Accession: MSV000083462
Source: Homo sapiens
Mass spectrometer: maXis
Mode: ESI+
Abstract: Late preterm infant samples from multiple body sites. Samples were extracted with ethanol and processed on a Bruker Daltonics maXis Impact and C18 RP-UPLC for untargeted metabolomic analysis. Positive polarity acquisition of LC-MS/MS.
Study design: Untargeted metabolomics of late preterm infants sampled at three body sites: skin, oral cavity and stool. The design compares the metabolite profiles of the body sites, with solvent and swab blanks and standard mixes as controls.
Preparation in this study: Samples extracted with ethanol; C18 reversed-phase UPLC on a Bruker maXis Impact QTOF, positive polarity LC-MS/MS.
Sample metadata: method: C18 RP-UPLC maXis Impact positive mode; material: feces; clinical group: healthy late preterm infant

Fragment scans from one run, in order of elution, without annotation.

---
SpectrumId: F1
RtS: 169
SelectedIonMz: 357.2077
Mz: [105.0353,163.0777,165.1417,181.0503,193.1374,194.1409,211.1470,212.1517,213.1573,261.1642,297.1866,339.1953,355.1736,357.2039]
i: [80,97,56,50,549,74,999,114,38,23,22,24,29,58]

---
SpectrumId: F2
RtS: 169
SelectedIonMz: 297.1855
Mz: [87.0453,165.1407,166.1421,193.1365,194.1385,195.1431,211.1474,212.1508,215.0279,277.1584,279.1746,280.1774,297.1846]
i: [59,277,20,944,98,19,287,49,27,21,484,73,999]

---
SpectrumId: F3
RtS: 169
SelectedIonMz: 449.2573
Mz: [163.0777,164.1100,167.0728,186.1153,194.1221,195.1048,196.1366,212.1305,213.1146,272.1528,277.1955,323.2018,353.2147,413.2358]
i: [264,433,411,198,353,285,999,193,284,373,154,923,209,202]

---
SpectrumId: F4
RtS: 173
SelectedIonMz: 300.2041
Mz: [81.0710,99.0452,102.0925,115.0418,123.1189,130.0676,143.0964,145.0522,159.0672,202.1114,203.1133,216.1267,227.1434,245.1530]
i: [225,304,200,213,399,556,595,458,648,981,181,999,234,330]

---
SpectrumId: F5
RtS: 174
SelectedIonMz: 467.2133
Mz: [176.1083,178.1260,179.1300,194.1199,204.0713,212.1310,236.1341,254.1434,272.1537,273.1566,318.1062,353.1586,413.1818,431.1936]
i: [169,898,167,324,248,150,149,277,999,176,130,349,476,215]

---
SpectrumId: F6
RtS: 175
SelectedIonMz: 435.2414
Mz: [108.0465,159.0916,162.0941,164.1095,165.1129,180.1050,198.1154,222.1159,240.1266,258.1378,259.1414,272.1548,321.1859,381.2090]
i: [133,188,166,869,110,376,141,175,237,999,150,133,338,296]

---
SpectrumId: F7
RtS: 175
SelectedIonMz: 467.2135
Mz: [153.1305,176.1099,178.1259,179.1299,194.1202,204.0712,212.1313,236.1326,254.1438,272.1541,273.1576,353.1570,413.1814,431.1944]
i: [206,130,722,137,309,230,178,168,149,999,152,314,354,203]

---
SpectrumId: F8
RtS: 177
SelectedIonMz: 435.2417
Mz: [108.0457,159.0919,162.0937,164.1097,165.1130,180.1050,198.1160,222.1159,240.1273,258.1378,259.1409,293.1909,321.1865,381.2083]
i: [140,182,148,860,89,358,113,150,195,999,142,103,369,272]

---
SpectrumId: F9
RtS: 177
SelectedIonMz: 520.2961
Mz: [176.1102,178.1253,194.1203,236.1319,254.1429,261.2002,272.1543,273.1568,289.1972,290.1635,349.2185,367.2287,406.2417,466.2634]
i: [115,355,144,300,294,100,999,142,109,171,400,120,252,256]

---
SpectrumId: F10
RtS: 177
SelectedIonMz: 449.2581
Mz: [86.0986,164.1098,178.1257,194.1216,196.1364,212.1329,245.1894,272.1537,290.1652,323.2011,324.2052,335.2045,353.2126,413.2349]
i: [169,414,544,355,172,259,154,755,314,999,240,155,254,318]

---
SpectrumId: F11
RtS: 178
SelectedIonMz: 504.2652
Mz: [116.0729,136.0784,194.0838,219.1532,230.1064,247.1480,248.1178,254.1418,307.1708,308.1726,325.1809,343.1920,390.2066,450.2326]
i: [206,242,156,192,999,203,145,190,624,156,379,193,178,140]

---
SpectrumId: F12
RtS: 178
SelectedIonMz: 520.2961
Mz: [176.1106,178.1258,194.1209,236.1321,254.1423,261.2004,272.1541,273.1573,289.1962,290.1653,349.2186,367.2307,406.2409,466.2632]
i: [163,406,165,347,304,112,999,140,117,172,401,132,212,248]

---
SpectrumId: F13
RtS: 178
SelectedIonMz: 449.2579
Mz: [128.1092,164.1089,178.1258,186.1162,194.1209,212.1312,230.1424,272.1542,290.1644,323.2019,335.2026,353.2149,395.2246,413.2366]
i: [199,163,744,159,522,177,156,999,369,386,185,183,169,476]

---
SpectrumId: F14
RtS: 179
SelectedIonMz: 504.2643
Mz: [116.0727,136.0772,194.0833,219.1524,230.1060,231.1100,247.1489,248.1169,254.1432,307.1715,308.1774,325.1805,343.1941,390.2092]
i: [188,226,161,125,999,114,208,120,148,666,128,494,137,182]

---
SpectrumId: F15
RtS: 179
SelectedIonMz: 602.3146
Mz: [217.1220,218.1262,227.1061,229.0849,231.0606,245.1180,246.1208,249.0684,255.1014,273.1128,274.1171,357.1902,429.1861,599.3980]
i: [999,138,92,79,58,404,61,98,66,768,92,50,56,71]

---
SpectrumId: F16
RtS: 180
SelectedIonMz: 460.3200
Mz: [89.0612,133.0881,177.1165,213.0492,231.0573,233.0819,247.0878,249.0688,271.1198,287.0843,305.0960,306.0965,415.2629,458.1941]
i: [186,250,127,210,526,64,90,578,95,380,999,102,138,196]

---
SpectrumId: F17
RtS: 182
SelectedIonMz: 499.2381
Mz: [107.0508,120.0468,136.0783,148.0411,226.0895,244.0997,279.1386,322.1337,323.1375,385.1823,445.2064,463.2159,479.2534,497.2652]
i: [195,330,614,201,193,232,752,754,168,347,308,245,395,999]

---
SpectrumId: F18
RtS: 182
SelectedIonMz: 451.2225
Mz: [86.0987,164.1096,178.1258,194.1220,196.1369,212.1311,254.1438,272.1530,290.1647,323.2025,353.2128,393.2178,413.2372,451.2235]
i: [41,90,108,85,51,36,33,134,47,203,35,190,43,999]

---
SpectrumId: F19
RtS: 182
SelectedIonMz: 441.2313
Mz: [164.1109,166.0882,194.1209,196.1345,212.1328,230.1422,231.1483,244.0999,357.1886,358.1906,387.2015,405.2147,438.2477,439.2484]
i: [497,117,132,264,337,743,181,205,805,229,241,301,999,420]

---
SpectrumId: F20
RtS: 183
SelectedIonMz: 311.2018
Mz: [87.0457,105.0356,146.0641,149.0621,179.1573,207.1525,208.1565,217.0807,225.1633,226.1651,293.1503,293.1909,294.1937,311.2017]
i: [25,227,25,484,102,568,50,23,266,32,26,275,31,999]

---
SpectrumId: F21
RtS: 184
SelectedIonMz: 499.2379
Mz: [120.0464,136.0774,137.0621,181.0521,257.1405,267.1620,268.1639,271.1022,279.1386,322.1333,385.1815,463.2212,479.2538,497.2645]
i: [189,211,161,459,110,999,185,112,288,249,179,92,185,435]

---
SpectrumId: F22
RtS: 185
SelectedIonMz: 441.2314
Mz: [120.0829,198.0944,202.0898,210.1156,228.1056,230.1218,246.1170,264.1275,265.1308,279.1749,357.1878,358.1903,387.1982,405.2098]
i: [628,398,134,133,137,176,241,751,120,144,999,215,244,425]

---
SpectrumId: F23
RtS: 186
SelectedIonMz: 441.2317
Mz: [120.0829,171.0838,198.0949,210.1155,228.1058,230.1210,246.1169,264.1277,265.1304,311.1808,357.1879,358.1913,387.1988,405.2096]
i: [559,134,479,155,131,126,202,590,106,117,999,205,186,259]

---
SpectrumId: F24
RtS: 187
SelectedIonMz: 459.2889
Mz: [87.0464,89.0615,90.0652,107.0715,131.0721,133.0882,134.0919,177.1152,178.1192,249.1176,459.2866]
i: [66,999,51,22,25,887,62,224,29,24,29]

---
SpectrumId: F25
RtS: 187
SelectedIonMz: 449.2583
Mz: [86.0984,140.1093,178.1258,179.1294,186.1158,194.1211,212.1320,236.1326,254.1438,272.1544,273.1580,335.2029,395.2254,413.2368]
i: [88,107,999,141,193,304,119,130,180,807,120,248,326,145]

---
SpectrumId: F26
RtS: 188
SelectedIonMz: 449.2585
Mz: [86.0984,140.1098,178.1261,179.1294,186.1158,194.1213,212.1322,236.1325,254.1432,272.1547,273.1574,335.2031,395.2263,413.2373]
i: [101,118,999,120,201,316,123,113,189,783,112,205,287,112]

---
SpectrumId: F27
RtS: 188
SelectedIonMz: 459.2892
Mz: [87.0464,89.0620,90.0647,99.0461,121.0638,133.0884,149.0632,177.1149,209.1246,233.0816,249.1150,251.1334,439.2181,457.2183]
i: [64,999,64,77,77,996,53,163,64,132,71,47,50,86]

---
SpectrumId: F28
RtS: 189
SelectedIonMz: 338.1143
Mz: [98.9780,105.0368,121.0672,144.1035,149.0674,167.0731,181.0526,191.0851,215.0255,235.1462,277.1930,321.1821,323.2002,338.1122]
i: [310,251,525,476,280,245,999,730,255,243,285,271,623,677]

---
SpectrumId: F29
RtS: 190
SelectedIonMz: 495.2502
Mz: [151.0415,181.0524,265.1106,267.1599,268.1673,277.1232,281.1400,282.1487,283.1136,337.1089,435.2307,437.2410,493.2726,495.2515]
i: [190,102,102,327,86,69,94,56,89,55,79,83,221,999]

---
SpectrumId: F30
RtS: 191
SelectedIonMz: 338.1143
Mz: [86.0981,105.0365,109.0663,110.0729,121.0670,122.0684,125.0751,144.0818,151.0872,159.0727,160.0781,171.0654,183.0985,338.1120]
i: [275,283,418,999,654,259,245,516,269,348,348,238,416,906]
